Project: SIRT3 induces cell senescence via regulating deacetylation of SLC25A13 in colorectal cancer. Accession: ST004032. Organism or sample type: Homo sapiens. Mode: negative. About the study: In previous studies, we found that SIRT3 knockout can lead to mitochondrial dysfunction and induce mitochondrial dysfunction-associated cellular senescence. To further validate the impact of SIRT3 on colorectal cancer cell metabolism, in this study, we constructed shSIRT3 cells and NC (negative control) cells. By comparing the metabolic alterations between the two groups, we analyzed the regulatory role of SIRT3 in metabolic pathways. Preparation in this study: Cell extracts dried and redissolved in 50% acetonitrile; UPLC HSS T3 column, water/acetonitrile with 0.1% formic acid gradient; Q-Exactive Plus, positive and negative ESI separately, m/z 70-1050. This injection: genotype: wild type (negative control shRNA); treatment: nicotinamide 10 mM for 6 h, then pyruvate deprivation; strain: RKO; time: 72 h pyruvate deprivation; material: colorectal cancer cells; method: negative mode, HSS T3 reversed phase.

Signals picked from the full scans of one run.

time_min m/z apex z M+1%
8.49 477.164 2.6e5 - -
8.49 576.312 1.8e5 - -
8.50 258.041 1.3e6 - -
8.50 253.049 1.1e6 - -
8.50 352.891 9.6e5 - -
8.50 350.895 9.0e5 - -
8.50 275.031 6.0e5 - -
8.50 191.052 3.1e5 - -
8.50 354.888 2.7e5 - -
8.50 289.978 2.1e5 - -
8.50 335.984 1.8e5 - -
8.52 142.049 1.9e6 1 8
8.52 838.428 1.1e6 1 42
8.54 277.155 2.1e6 1 18
8.54 206.048 1.5e6 - -
8.54 374.220 9.7e5 - -
8.54 200.988 8.2e5 - -
8.54 479.195 7.6e5 - -
8.54 416.148 7.1e5 - -
8.54 188.073 3.7e5 - -
8.54 250.107 3.3e5 - -
8.54 376.217 3.2e5 - -
8.54 167.044 2.0e5 - -
8.54 456.143 1.7e5 - -
8.55 295.910 2.1e6 - -
8.55 275.853 8.3e5 - -
8.55 220.063 6.5e5 - -
8.55 438.133 5.8e5 1 24
8.55 285.882 5.8e5 - -
8.55 277.850 5.1e5 - -
8.55 314.882 4.4e5 - -
8.55 202.108 4.4e5 - -
8.55 373.114 3.5e5 - -
8.55 196.993 2.9e5 - -
8.55 241.072 2.7e5 - -
8.55 419.119 2.1e5 - -
8.55 283.082 1.9e5 - -
8.57 259.129 7.4e5 - -
8.57 358.197 5.7e5 - -
8.57 233.102 4.1e5 - -
8.57 170.081 3.2e5 - -
8.57 143.070 3.2e5 - -
8.57 212.091 3.1e5 - -
8.57 138.054 2.8e5 - -
8.57 201.076 2.4e5 - -
8.57 205.071 1.8e5 - -
8.59 188.091 8.9e5 - -
8.59 330.166 7.6e5 - -
8.59 202.053 2.8e5 - -
8.60 333.090 1.3e6 1 19
8.60 449.203 2.9e5 - -
8.60 243.032 2.1e5 - -
8.60 396.086 2.0e5 - -
8.60 215.102 1.9e5 - -
8.62 311.139 6.6e5 - -
8.62 321.090 5.0e5 - -
8.62 178.060 2.2e5 - -
8.62 503.152 1.7e5 - -
8.64 391.124 5.0e5 - -
8.64 436.171 2.7e5 - -
8.64 464.206 2.6e5 - -
8.64 209.989 1.9e5 - -
8.66 225.006 4.5e5 - -
8.66 196.133 2.8e5 - -
8.66 358.161 2.8e5 - -
8.66 233.929 2.8e5 - -
8.66 229.118 1.8e5 - -
8.67 759.176 1.1e6 1 35
8.67 462.190 8.9e5 1 21
8.67 515.180 7.2e5 1 30
8.67 344.181 4.8e5 - -
8.67 127.049 3.7e5 - -
8.67 356.181 2.3e5 - -
8.67 240.123 1.7e5 - -
8.69 487.304 1.7e6 1 27
8.69 500.169 6.0e5 - -
8.69 451.326 3.8e5 - -
8.69 316.165 3.0e5 - -
8.69 392.181 2.7e5 - -
8.69 535.289 2.5e5 - -
8.69 348.858 2.5e5 - -
8.69 224.055 2.4e5 - -
8.69 203.091 2.3e5 - -
8.70 241.118 1.9e6 1 13
8.70 199.803 1.9e6 - -
8.70 136.050 1.1e6 - -
8.70 165.017 9.9e5 - -
8.70 207.835 5.7e5 - -
8.70 222.828 5.1e5 - -
8.70 205.838 5.1e5 - -
8.70 189.039 4.4e5 - -
8.70 103.918 4.4e5 - -
8.70 224.826 4.4e5 - -
8.70 260.113 3.8e5 - -
8.70 252.915 3.3e5 - -
8.70 201.800 2.9e5 - -
8.70 221.067 2.7e5 - -
8.70 97.039 2.6e5 - -
8.70 257.818 2.4e5 - -
8.70 224.920 2.3e5 - -
8.70 209.832 1.7e5 - -
8.70 193.814 1.6e5 - -
8.72 293.113 8.8e5 - -
8.72 174.954 8.2e5 - -
8.72 229.028 6.9e5 - -
8.72 215.867 4.5e5 - -
8.72 190.049 3.8e5 - -
8.72 468.143 3.5e5 - -
8.72 347.091 2.2e5 - -
8.72 255.821 2.2e5 - -
8.74 364.150 5.1e5 - -
8.74 171.010 4.5e5 - -
8.74 669.290 2.6e5 - -
8.74 572.255 2.0e5 - -
8.74 205.934 1.7e5 - -
8.74 227.893 1.6e5 - -
8.76 375.085 3.8e5 - -
8.76 461.206 1.8e5 - -
8.76 152.033 1.7e5 - -
8.77 247.117 2.8e5 - -
8.77 549.164 2.7e5 - -
8.79 327.857 6.9e5 - -
8.79 93.033 3.2e5 - -
8.79 329.854 2.3e5 - -
8.81 178.049 1.5e6 - -
8.81 249.996 7.8e5 - -
8.81 325.860 7.2e5 - -
8.81 233.005 5.3e5 - -
8.81 321.108 4.9e5 - -
8.81 301.158 4.5e5 - -
8.81 422.192 3.8e5 - -
8.81 600.387 3.7e5 - -
8.81 334.845 3.7e5 - -
8.81 332.848 3.7e5 - -
8.81 264.943 3.6e5 - -
8.81 309.941 3.5e5 - -
8.81 291.880 3.4e5 - -
8.81 730.437 3.0e5 - -
8.81 101.005 3.0e5 - -
8.81 353.026 2.9e5 - -
8.81 312.071 2.3e5 - -
8.81 362.934 2.1e5 - -
8.81 334.939 1.9e5 - -
8.81 196.003 1.9e5 - -
8.82 126.000 1.3e6 - -
8.82 169.990 1.1e6 - -
8.82 172.006 1.0e6 - -
8.82 289.883 4.6e5 - -
8.82 484.138 1.8e5 - -
8.84 134.045 2.1e6 - -
8.84 107.023 1.1e6 1 6
8.84 138.029 3.6e5 - -
8.84 119.023 3.3e5 - -
8.84 240.050 3.2e5 - -
8.84 151.049 2.9e5 - -
8.84 90.008 1.8e5 - -
8.86 122.034 1.1e6 - -
8.86 640.173 1.1e6 1 32
8.86 148.050 8.6e5 - -
8.86 182.044 7.2e5 - -
8.86 140.045 6.8e5 - -
8.86 108.018 6.7e5 - -
8.86 166.060 3.9e5 - -
8.86 139.049 3.1e5 - -
8.86 136.039 2.5e5 - -
8.86 227.012 2.3e5 - -
8.86 360.159 1.9e5 - -
8.86 193.072 1.9e5 - -
8.86 215.091 1.7e5 - -
8.87 257.059 7.9e5 - -
8.87 246.043 7.8e5 - -
8.87 275.103 6.0e5 - -
8.87 261.069 4.5e5 - -
8.87 270.116 2.2e5 - -
8.87 486.255 2.1e5 - -
8.87 549.149 2.1e5 - -
8.91 723.500 1.9e5 - -
8.92 548.145 7.2e5 - -
8.92 217.864 3.1e5 - -
8.92 331.132 2.5e5 - -
8.92 303.101 1.8e5 - -
8.92 213.076 1.6e5 - -
8.92 375.130 1.6e5 - -
8.94 544.315 3.9e5 - -
8.94 358.197 3.4e5 - -
8.94 122.892 2.3e5 - -
8.94 380.156 2.1e5 - -
8.94 98.034 1.9e5 - -
8.96 243.898 4.9e5 - -
8.96 474.109 2.9e5 - -
8.96 245.894 1.8e5 - -
8.96 706.303 1.8e5 - -
8.97 259.021 6.5e5 - -
8.97 209.044 3.3e5 - -
8.97 479.159 2.8e5 - -
8.97 222.076 1.9e5 - -
8.99 434.195 3.4e5 - -
9.01 277.118 2.0e5 - -
9.02 260.053 9.8e5 - -
9.02 187.859 6.0e5 - -
